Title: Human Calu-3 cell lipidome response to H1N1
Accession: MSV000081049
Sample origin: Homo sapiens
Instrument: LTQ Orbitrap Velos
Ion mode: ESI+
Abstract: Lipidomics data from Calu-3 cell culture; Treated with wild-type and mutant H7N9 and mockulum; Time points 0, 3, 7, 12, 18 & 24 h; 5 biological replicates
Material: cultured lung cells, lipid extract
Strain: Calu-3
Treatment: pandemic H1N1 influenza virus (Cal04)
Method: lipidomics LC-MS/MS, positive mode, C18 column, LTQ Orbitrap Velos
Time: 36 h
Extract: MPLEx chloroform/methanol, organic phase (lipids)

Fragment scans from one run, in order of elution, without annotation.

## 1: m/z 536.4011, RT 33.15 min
180.898 / 52;
184.021 / 39;
240.108 / 86;
280.987 / 202;
395.487 / 21;
501.570 / 41;
503.125 / 364;
504.187 / 49;
518.487 / 260;
519.152 / 999;
520.163 / 124

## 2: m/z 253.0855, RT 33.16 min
95.084 / 81;
98.983 / 29;
99.078 / 24;
108.925 / 578;
109.100 / 74;
116.966 / 414;
118.915 / 28;
120.058 / 27;
123.115 / 44;
126.935 / 136;
132.961 / 218;
150.953 / 135;
150.971 / 48;
168.982 / 999;
180.810 / 25;
193.000 / 160;
195.033 / 267;
196.166 / 39;
197.118 / 53;
211.029 / 108;
217.192 / 48;
229.920 / 340;
235.164 / 50;
235.201 / 68;
239.916 / 75;
244.994 / 33

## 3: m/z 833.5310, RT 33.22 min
97.080 / 51;
183.936 / 44;
184.071 / 999;
185.074 / 104;
185.103 / 50;
193.248 / 42;
207.962 / 60;
219.171 / 166;
343.098 / 43;
390.314 / 50;
483.354 / 60;
517.885 / 45;
541.835 / 46;
552.329 / 71;
604.068 / 55;
636.453 / 55;
721.799 / 48;
741.475 / 67;
746.467 / 294;
770.503 / 101

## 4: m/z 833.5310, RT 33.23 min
184.102 / 61;
219.046 / 52;
355.109 / 92;
356.231 / 94;
369.302 / 52;
384.980 / 46;
486.464 / 58;
552.298 / 116;
573.109 / 93;
592.402 / 81;
648.567 / 140;
665.464 / 50;
686.385 / 183;
687.540 / 42;
704.455 / 999;
742.516 / 166;
745.603 / 123;
746.607 / 379;
747.516 / 40;
748.448 / 95;
760.505 / 219;
770.648 / 235;
771.563 / 57;
773.583 / 75;
789.510 / 64;
811.240 / 78;
815.558 / 129;
816.639 / 43

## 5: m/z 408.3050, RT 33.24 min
97.101 / 111;
106.888 / 105;
128.951 / 155;
165.099 / 177;
192.189 / 94;
238.912 / 101;
239.086 / 96;
245.202 / 116;
247.005 / 118;
252.265 / 171;
264.265 / 999;
276.153 / 114;
282.273 / 214;
332.660 / 98;
366.912 / 117;
367.894 / 141

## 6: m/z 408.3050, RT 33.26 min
162.958 / 53;
166.089 / 75;
184.095 / 57;
223.133 / 77;
243.027 / 60;
250.949 / 63;
261.247 / 73;
264.265 / 185;
277.083 / 71;
278.110 / 87;
282.179 / 74;
309.197 / 89;
310.131 / 74;
321.110 / 148;
322.259 / 56;
323.147 / 220;
327.257 / 58;
331.350 / 96;
337.217 / 70;
348.246 / 263;
349.310 / 289;
352.217 / 163;
363.046 / 117;
372.384 / 149;
378.331 / 120;
380.127 / 61;
390.232 / 999;
391.267 / 570

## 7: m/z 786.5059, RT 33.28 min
184.131 / 999;
386.134 / 91;
393.459 / 76;
486.655 / 61;
499.439 / 58;
503.113 / 84;
522.201 / 90;
608.360 / 65;
639.707 / 64;
645.507 / 88;
690.284 / 59;
697.511 / 75;
701.339 / 114;
724.336 / 66;
725.616 / 179;
726.635 / 57;
727.501 / 132;
728.795 / 126;
742.359 / 80;
746.840 / 68;
751.844 / 98;
753.443 / 83;
757.377 / 95;
763.164 / 56;
764.968 / 190;
768.539 / 255;
769.484 / 68;
783.477 / 62

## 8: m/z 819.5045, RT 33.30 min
184.054 / 191;
373.437 / 63;
523.695 / 67;
549.266 / 127;
600.692 / 78;
633.489 / 96;
634.655 / 204;
642.952 / 91;
671.321 / 63;
678.454 / 128;
700.065 / 60;
703.550 / 133;
715.610 / 126;
718.143 / 79;
732.692 / 86;
734.744 / 154;
745.588 / 73;
757.059 / 65;
759.849 / 151;
761.558 / 155;
773.497 / 67;
776.087 / 234;
776.995 / 171;
783.505 / 83;
787.601 / 87;
792.060 / 111;
801.485 / 999;
802.448 / 184

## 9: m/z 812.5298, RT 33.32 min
184.043 / 44;
207.979 / 705;
454.300 / 59;
515.228 / 50;
566.400 / 49;
605.647 / 999;
627.580 / 503;
628.422 / 51;
629.743 / 45;
660.841 / 43;
671.510 / 59;
678.228 / 62;
692.590 / 42;
702.638 / 39;
707.549 / 42;
714.654 / 372;
725.630 / 971;
727.278 / 49;
749.223 / 40;
750.504 / 46;
752.835 / 112;
753.713 / 168;
755.734 / 39;
756.517 / 177;
761.312 / 78;
769.621 / 50;
794.489 / 254;
795.583 / 120

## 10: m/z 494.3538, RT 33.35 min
155.008 / 44;
322.342 / 999;
340.353 / 428;
420.318 / 126;
476.342 / 190;
494.352 / 196

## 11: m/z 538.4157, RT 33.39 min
104.106 / 999;
124.998 / 31;
149.043 / 21;
167.977 / 54;
184.071 / 181;
538.414 / 448

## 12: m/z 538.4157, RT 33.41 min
167.976 / 57;
281.039 / 64;
282.137 / 47;
283.106 / 69;
328.303 / 22;
353.397 / 27;
398.053 / 23;
405.969 / 22;
453.147 / 21;
454.181 / 27;
462.697 / 28;
467.060 / 31;
475.242 / 22;
477.387 / 44;
478.356 / 76;
479.269 / 69;
480.364 / 102;
482.511 / 24;
494.518 / 36;
501.987 / 29;
504.000 / 71;
505.107 / 330;
506.229 / 30;
520.441 / 223;
521.207 / 999;
522.162 / 76;
526.853 / 25;
529.672 / 45

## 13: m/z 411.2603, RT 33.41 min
125.131 / 58;
175.013 / 936;
217.015 / 46;
231.075 / 999;
327.074 / 122;
355.198 / 326;
369.119 / 64;
411.265 / 42

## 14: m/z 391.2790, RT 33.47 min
113.058 / 312;
148.952 / 833;
166.994 / 167;
261.011 / 334;
279.103 / 999

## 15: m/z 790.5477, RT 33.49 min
184.053 / 93;
315.242 / 35;
364.153 / 57;
485.454 / 42;
505.721 / 44;
521.221 / 33;
550.342 / 33;
573.503 / 29;
591.339 / 270;
603.827 / 75;
604.665 / 30;
605.644 / 999;
606.507 / 43;
620.178 / 28;
630.426 / 77;
670.511 / 66;
692.565 / 30;
703.328 / 34;
705.383 / 48;
718.656 / 34;
730.702 / 72;
731.656 / 65;
732.966 / 35;
760.298 / 56;
763.035 / 49;
768.909 / 39;
772.446 / 276;
773.186 / 111

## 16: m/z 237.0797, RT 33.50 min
116.967 / 999;
134.977 / 106;
152.987 / 29;
195.033 / 820;
237.080 / 28

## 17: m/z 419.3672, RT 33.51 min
93.054 / 203;
95.084 / 48;
97.100 / 172;
99.885 / 42;
101.058 / 254;
105.053 / 78;
111.050 / 56;
111.075 / 43;
111.115 / 120;
115.074 / 333;
117.068 / 56;
119.069 / 277;
124.979 / 49;
131.068 / 999;
133.084 / 398;
149.021 / 456;
149.079 / 810;
167.089 / 420;
183.975 / 45;
184.106 / 42;
191.988 / 45;
217.780 / 50;
275.200 / 44;
355.875 / 43;
386.783 / 47

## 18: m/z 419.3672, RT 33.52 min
113.030 / 23;
115.034 / 40;
119.057 / 29;
127.141 / 86;
130.963 / 232;
132.977 / 121;
148.989 / 445;
166.989 / 402;
253.208 / 109;
275.052 / 213;
293.184 / 66;
309.229 / 294;
327.277 / 551;
345.327 / 150;
371.306 / 70;
383.321 / 90;
401.335 / 999;
402.245 / 38

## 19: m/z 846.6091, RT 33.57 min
564.257 / 42;
580.212 / 21;
643.595 / 28;
659.997 / 36;
661.629 / 999;
663.423 / 29;
679.296 / 37;
715.708 / 21;
759.682 / 70;
761.190 / 36;
771.670 / 31;
786.509 / 82;
787.700 / 88;
793.899 / 27;
802.447 / 25;
803.345 / 47;
810.751 / 23;
828.647 / 441;
829.712 / 30;
830.978 / 42;
834.610 / 22

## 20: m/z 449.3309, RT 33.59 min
109.051 / 29;
197.019 / 39;
228.198 / 127;
233.221 / 36;
254.303 / 47;
255.263 / 81;
261.130 / 27;
267.103 / 63;
277.195 / 109;
285.227 / 55;
327.005 / 53;
345.220 / 65;
349.320 / 90;
352.288 / 33;
364.097 / 67;
365.066 / 32;
389.131 / 45;
391.004 / 81;
391.748 / 47;
393.162 / 61;
400.736 / 32;
404.963 / 90;
413.120 / 135;
423.263 / 87;
430.400 / 50;
431.337 / 999;
432.397 / 100;
433.288 / 34

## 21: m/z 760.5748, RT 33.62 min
183.994 / 945;
281.054 / 54;
282.032 / 23;
283.203 / 33;
343.047 / 31;
417.339 / 21;
430.104 / 33;
430.987 / 32;
485.393 / 57;
503.168 / 22;
504.259 / 22;
505.238 / 75;
547.354 / 53;
573.526 / 20;
575.590 / 86;
605.595 / 21;
606.644 / 22;
617.462 / 460;
619.683 / 27;
675.271 / 40;
676.291 / 24;
700.262 / 31;
702.688 / 28;
717.166 / 22;
722.330 / 28;
742.478 / 184;
743.553 / 999;
744.252 / 21

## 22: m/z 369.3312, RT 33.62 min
95.084 / 36;
106.085 / 22;
109.100 / 56;
123.115 / 38;
135.115 / 54;
147.115 / 50;
149.130 / 30;
161.130 / 57;
175.146 / 27;
189.160 / 20;
203.174 / 25;
215.177 / 20;
259.238 / 22;
295.146 / 22;
324.321 / 588;
327.073 / 999;
328.076 / 23;
337.031 / 22

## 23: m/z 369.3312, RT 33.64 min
85.075 / 985;
123.125 / 57;
147.164 / 79;
165.126 / 83;
191.116 / 71;
193.051 / 61;
215.247 / 67;
219.218 / 83;
243.146 / 103;
247.224 / 82;
249.309 / 114;
257.209 / 124;
259.246 / 186;
267.221 / 999;
281.113 / 336;
285.272 / 834;
287.301 / 227;
297.219 / 62;
309.041 / 351;
311.275 / 172;
313.215 / 266;
324.393 / 500;
327.072 / 922;
333.174 / 116;
334.124 / 69;
337.278 / 105;
351.236 / 762;
352.170 / 218

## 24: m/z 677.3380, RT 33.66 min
184.050 / 683;
338.008 / 265;
479.356 / 177;
492.366 / 149;
523.446 / 150;
529.836 / 465;
539.026 / 181;
561.383 / 181;
575.378 / 200;
579.435 / 420;
580.259 / 180;
589.755 / 170;
592.312 / 662;
596.266 / 468;
601.434 / 171;
616.827 / 261;
617.591 / 668;
618.392 / 329;
619.455 / 448;
632.869 / 176;
635.354 / 211;
639.299 / 181;
641.368 / 253;
645.350 / 341;
655.183 / 409;
658.608 / 339;
659.550 / 999;
660.493 / 355

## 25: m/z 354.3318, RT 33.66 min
95.084 / 30;
103.074 / 999;
119.069 / 56;
163.131 / 55;
285.006 / 136;
330.915 / 31;
354.332 / 905

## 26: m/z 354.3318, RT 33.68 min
88.082 / 256;
103.105 / 866;
111.136 / 49;
118.997 / 24;
151.145 / 25;
165.992 / 35;
175.136 / 999;
176.005 / 28;
198.175 / 32;
211.138 / 28;
224.094 / 69;
258.299 / 29;
266.082 / 97;
267.045 / 76;
272.123 / 29;
277.048 / 30;
293.125 / 44;
294.113 / 128;
296.264 / 99;
298.070 / 43;
301.249 / 28;
307.349 / 31;
308.269 / 25;
309.999 / 254;
318.308 / 51;
319.014 / 25;
336.265 / 622;
337.193 / 978

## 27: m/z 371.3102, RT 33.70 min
129.073 / 187;
146.976 / 203;
194.995 / 89;
241.120 / 278;
259.128 / 999;
268.238 / 54;
294.993 / 50;
310.955 / 59;
328.986 / 355;
353.116 / 152;
354.315 / 58;
355.060 / 362;
362.412 / 22

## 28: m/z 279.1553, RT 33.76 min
113.034 / 24;
148.968 / 229;
159.200 / 25;
165.078 / 25;
167.062 / 347;
177.146 / 36;
203.045 / 25;
205.025 / 999;
207.263 / 37;
219.135 / 59;
233.074 / 20;
238.188 / 27;
243.178 / 118;
251.166 / 40;
261.175 / 212

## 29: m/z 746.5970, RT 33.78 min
184.015 / 999;
184.975 / 26;
219.149 / 82;
220.184 / 56;
329.952 / 20;
339.363 / 51;
463.238 / 20;
499.327 / 20;
504.392 / 21;
520.400 / 45;
529.531 / 22;
547.527 / 122;
561.367 / 53;
605.637 / 198;
631.763 / 25;
658.270 / 31;
661.319 / 45;
683.679 / 26;
686.596 / 37;
687.435 / 25;
690.415 / 38;
702.245 / 50;
709.878 / 23;
728.567 / 304;
729.517 / 199;
738.068 / 31

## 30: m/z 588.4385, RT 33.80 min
101.058 / 269;
111.043 / 382;
115.074 / 39;
129.053 / 230;
147.063 / 26;
183.099 / 24;
201.109 / 312;
313.233 / 999;
323.096 / 21

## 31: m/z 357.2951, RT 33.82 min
115.037 / 327;
128.951 / 25;
227.922 / 134;
267.964 / 335;
276.814 / 25;
287.004 / 45;
296.293 / 24;
298.842 / 47;
316.854 / 999;
317.856 / 44;
326.849 / 204;
357.295 / 67

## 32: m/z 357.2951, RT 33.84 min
115.020 / 297;
133.013 / 187;
209.150 / 25;
227.090 / 249;
231.228 / 28;
245.138 / 999;
254.279 / 24;
255.277 / 24;
265.248 / 26;
285.278 / 38;
291.332 / 31;
296.341 / 34;
297.123 / 26;
339.234 / 490;
340.249 / 72;
348.845 / 26

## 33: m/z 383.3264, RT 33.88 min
95.084 / 41;
97.100 / 16;
109.100 / 40;
121.100 / 19;
123.115 / 22;
145.099 / 24;
147.115 / 24;
157.099 / 36;
159.115 / 28;
161.131 / 15;
163.109 / 15;
171.115 / 17;
173.130 / 14;
175.109 / 107;
177.125 / 18;
189.125 / 32;
205.192 / 16;
213.160 / 16;
219.208 / 15;
225.160 / 15;
239.176 / 20;
253.191 / 27;
257.187 / 15;
271.202 / 29;
323.223 / 14;
325.285 / 19;
365.315 / 249;
383.326 / 999

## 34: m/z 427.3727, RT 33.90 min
101.058 / 510;
109.099 / 30;
111.043 / 999;
123.114 / 24;
129.053 / 644;
147.063 / 54;
164.918 / 28;
269.207 / 67;
295.151 / 23;
410.859 / 23

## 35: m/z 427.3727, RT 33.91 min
111.107 / 30;
128.972 / 124;
141.091 / 20;
269.182 / 999;
287.203 / 267;
315.285 / 21;
367.358 / 34;
409.305 / 61;
410.278 / 47

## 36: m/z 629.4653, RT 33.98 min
187.135 / 137;
297.071 / 107;
355.239 / 586;
356.210 / 250;
393.318 / 503;
415.406 / 167;
425.493 / 102;
426.399 / 122;
453.429 / 166;
454.429 / 582;
456.288 / 134;
468.475 / 166;
482.370 / 176;
484.678 / 123;
529.627 / 204;
544.183 / 241;
553.083 / 237;
567.562 / 192;
569.405 / 436;
571.655 / 175;
573.333 / 121;
583.423 / 119;
585.204 / 129;
593.214 / 185;
603.669 / 116;
611.439 / 999;
612.442 / 749;
619.759 / 161

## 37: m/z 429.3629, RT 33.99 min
98.983 / 999;
149.043 / 43;
172.974 / 25;
208.950 / 607;
209.953 / 29;
318.919 / 125;
341.014 / 81;
359.023 / 122;
361.960 / 31;
370.958 / 115;
371.954 / 72

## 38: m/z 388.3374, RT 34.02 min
101.994 / 23;
118.139 / 21;
215.149 / 22;
262.927 / 21;
268.110 / 45;
271.308 / 20;
282.129 / 24;
291.324 / 21;
296.358 / 122;
298.887 / 23;
302.969 / 28;
324.246 / 21;
326.210 / 25;
328.038 / 78;
332.213 / 45;
342.283 / 30;
344.817 / 21;
346.037 / 71;
347.177 / 63;
352.072 / 41;
365.794 / 80;
370.255 / 165;
371.196 / 999;
372.289 / 54;
379.359 / 55

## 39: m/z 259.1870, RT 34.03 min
149.034 / 769;
156.958 / 993;
172.788 / 665;
201.118 / 660;
213.163 / 572;
217.015 / 999;
227.816 / 651

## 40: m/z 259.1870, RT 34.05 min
94.071 / 26;
110.942 / 35;
117.046 / 28;
129.071 / 252;
133.978 / 34;
147.071 / 716;
175.000 / 55;
180.964 / 46;
183.060 / 79;
190.103 / 42;
195.157 / 110;
197.161 / 35;
199.164 / 269;
201.897 / 61;
215.012 / 71;
217.106 / 44;
227.114 / 37;
229.194 / 101;
241.045 / 999;
242.139 / 263;
245.164 / 45;
247.030 / 46;
256.768 / 24

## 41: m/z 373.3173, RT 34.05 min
101.058 / 378;
102.062 / 173;
111.043 / 999;
112.046 / 520;
113.046 / 102;
129.053 / 744;
130.056 / 358;
131.057 / 139;
135.117 / 47;
147.063 / 109;
182.070 / 78;
184.992 / 52;
187.094 / 415;
195.028 / 62;
231.959 / 50;
246.957 / 480;
284.262 / 166;
296.177 / 56;
316.226 / 59;
335.089 / 58;
351.830 / 65;
355.290 / 64;
363.955 / 94

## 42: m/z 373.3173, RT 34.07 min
111.084 / 37;
112.047 / 25;
129.122 / 256;
130.022 / 115;
131.060 / 125;
147.006 / 249;
148.088 / 173;
149.059 / 163;
227.122 / 35;
231.229 / 25;
241.264 / 77;
242.108 / 251;
243.142 / 315;
259.135 / 219;
260.163 / 785;
261.158 / 999;
289.363 / 20;
303.248 / 27;
329.099 / 52;
338.371 / 43;
345.326 / 28;
355.157 / 127;
356.427 / 44;
357.134 / 99;
364.182 / 44

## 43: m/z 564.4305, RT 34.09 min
167.960 / 41;
183.999 / 34;
252.217 / 84;
265.235 / 22;
270.053 / 26;
352.750 / 31;
365.146 / 34;
371.117 / 45;
385.818 / 27;
431.482 / 25;
453.467 / 25;
461.675 / 21;
475.506 / 23;
477.185 / 106;
479.162 / 97;
480.108 / 44;
503.329 / 260;
504.324 / 126;
505.092 / 81;
506.186 / 96;
508.435 / 51;
511.397 / 20;
546.413 / 217;
547.341 / 999;
548.342 / 49

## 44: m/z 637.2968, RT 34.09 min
184.071 / 31;
266.986 / 45;
337.019 / 62;
353.021 / 47;
393.081 / 160;
469.110 / 49;
525.172 / 412;
581.235 / 999;
637.289 / 123

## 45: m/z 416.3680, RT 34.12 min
111.043 / 28;
119.084 / 999;
129.053 / 28;
296.327 / 232;
298.342 / 43

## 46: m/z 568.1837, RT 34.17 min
371.034 / 329;
507.157 / 30;
508.142 / 24;
510.329 / 29;
519.079 / 999;
519.679 / 21;
533.338 / 21;
549.633 / 65;
550.500 / 52;
551.359 / 127;
560.009 / 39

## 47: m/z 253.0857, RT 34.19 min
95.084 / 71;
108.925 / 696;
109.100 / 85;
116.966 / 418;
121.099 / 39;
123.079 / 42;
123.115 / 95;
126.935 / 113;
132.961 / 247;
133.064 / 38;
133.100 / 54;
147.118 / 34;
150.954 / 141;
150.971 / 89;
151.111 / 35;
168.982 / 999;
183.115 / 34;
193.000 / 132;
195.033 / 340;
211.012 / 81;
211.024 / 76;
211.105 / 34;
217.193 / 46;
229.920 / 534;
235.128 / 56;
235.163 / 43;
235.200 / 72;
239.916 / 138

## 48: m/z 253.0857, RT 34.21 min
109.122 / 45;
115.053 / 21;
135.105 / 74;
137.036 / 62;
139.132 / 42;
153.060 / 42;
169.087 / 110;
175.998 / 26;
176.970 / 96;
183.137 / 44;
189.019 / 55;
191.138 / 33;
193.067 / 323;
194.086 / 35;
194.944 / 590;
196.246 / 31;
197.130 / 94;
207.097 / 108;
209.096 / 26;
211.031 / 954;
217.211 / 315;
225.135 / 51;
233.957 / 20;
235.192 / 999;
236.072 / 134

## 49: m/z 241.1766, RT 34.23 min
111.079 / 42;
129.090 / 104;
135.055 / 35;
141.109 / 22;
151.019 / 25;
154.931 / 24;
163.207 / 46;
171.043 / 34;
181.127 / 120;
182.228 / 71;
195.218 / 58;
199.145 / 41;
205.243 / 188;
209.179 / 61;
223.117 / 999

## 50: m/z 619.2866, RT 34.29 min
361.131 / 49;
417.185 / 84;
473.293 / 64;
507.141 / 94;
533.335 / 35;
563.233 / 632;
589.280 / 999

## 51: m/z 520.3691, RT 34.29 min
133.084 / 46;
142.024 / 21;
155.008 / 59;
348.358 / 999;
366.368 / 599;
431.041 / 30;
446.333 / 171;
502.358 / 439;
520.368 / 550
